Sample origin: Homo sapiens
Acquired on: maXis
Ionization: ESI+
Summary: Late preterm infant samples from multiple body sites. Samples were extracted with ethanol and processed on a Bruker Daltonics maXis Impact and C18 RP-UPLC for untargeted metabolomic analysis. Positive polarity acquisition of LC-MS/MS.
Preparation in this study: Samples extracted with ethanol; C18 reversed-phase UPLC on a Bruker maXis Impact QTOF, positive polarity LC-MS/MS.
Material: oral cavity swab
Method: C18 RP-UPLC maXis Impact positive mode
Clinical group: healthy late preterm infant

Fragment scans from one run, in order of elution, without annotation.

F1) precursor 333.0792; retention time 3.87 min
strong (>30%): 105.0392 149.0674
medium (5-30%): 150.0716 215.0322 333.0800
weak (<5%): 197.0221

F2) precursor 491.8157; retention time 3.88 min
strong (>30%): 89.0649 105.0375 133.0927 144.0858 149.0660 177.1203 215.0347 233.0887 267.0680 281.1845 285.0780 303.0453 353.1455 489.2876
medium (5-30%): 124.0866 179.0126 197.0240 218.1105 221.1509 281.1505 303.1521 315.2444

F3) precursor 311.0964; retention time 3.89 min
strong (>30%): 108.0499 156.0195 156.0848
medium (5-30%): 92.0544 154.0690 155.0762 157.0880 173.0671 218.0344 245.1158 311.0965
weak (<5%): 127.0566 141.0603 230.0909

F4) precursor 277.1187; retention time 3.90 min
strong (>30%): 277.1179
medium (5-30%): 105.0393 211.0869 215.0328 225.1026 237.1017
weak (<5%): 107.0895 135.0855 159.1234 163.0403 175.0846 197.0252 209.0779

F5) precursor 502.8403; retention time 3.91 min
strong (>30%): 89.0641 133.0925 177.1214
medium (5-30%): 73.0319 80.0599 102.0741 124.0881 131.0749 134.0970 149.0678 155.1079 215.0323 233.0886 261.1259 267.0675 277.1176 285.0795 293.1556 295.0644 313.0778 482.2099 501.2841

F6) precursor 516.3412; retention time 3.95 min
strong (>30%): 89.0647 102.0730 124.0877 133.0928 305.1518
medium (5-30%): 58.0478 73.0345 80.0602 87.0476 103.0456 109.1055 111.0793 146.1019 155.1074 177.1205 193.1689 211.1805 233.0918 283.0358 306.1567 307.1666 307.2069

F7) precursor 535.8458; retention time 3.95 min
strong (>30%): 89.0646 133.0927 177.1209
medium (5-30%): 80.0592 87.0498 90.0678 102.0738 124.0880 144.0851 155.1058 166.0986 175.1051 221.1501 233.0903 277.1083 283.1884 285.0804 323.1627 337.1237 347.1820 513.2977 533.3277

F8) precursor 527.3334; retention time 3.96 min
strong (>30%): 89.0649 133.0928 177.1218
medium (5-30%): 73.0317 80.0593 90.0675 102.0730 124.0892 131.0926 134.0967 144.0846 146.1003 155.1099 181.0585 211.1427 221.1497 233.0902 285.0777 337.1240 524.2165 525.2234 525.3131

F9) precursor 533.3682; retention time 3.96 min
strong (>30%): 89.0649 133.0931 177.1225
medium (5-30%): 80.0599 87.0484 105.0361 144.0854 146.1002 166.0997 174.0840 221.1493 233.0906 277.1126 305.1187 305.1499 309.1509 321.1830 323.1630 323.1970 325.1453 347.1855 525.3211

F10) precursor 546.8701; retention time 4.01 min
strong (>30%): 337.1226
medium (5-30%): 133.0938 233.0907 338.1250
weak (<5%): 89.0650

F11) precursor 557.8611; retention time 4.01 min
strong (>30%): 89.0645 133.0931 177.1218 277.1107
medium (5-30%): 73.0336 80.0587 87.0491 102.0732 124.0885 134.0965 144.0852 149.0666 155.1084 181.0596 233.0909 247.1023 259.0823 337.1191 349.1785 351.1956 371.1028 555.2166

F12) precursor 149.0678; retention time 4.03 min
strong (>30%): 105.0407
medium (5-30%): 77.0431 95.0546 106.0446 149.0672
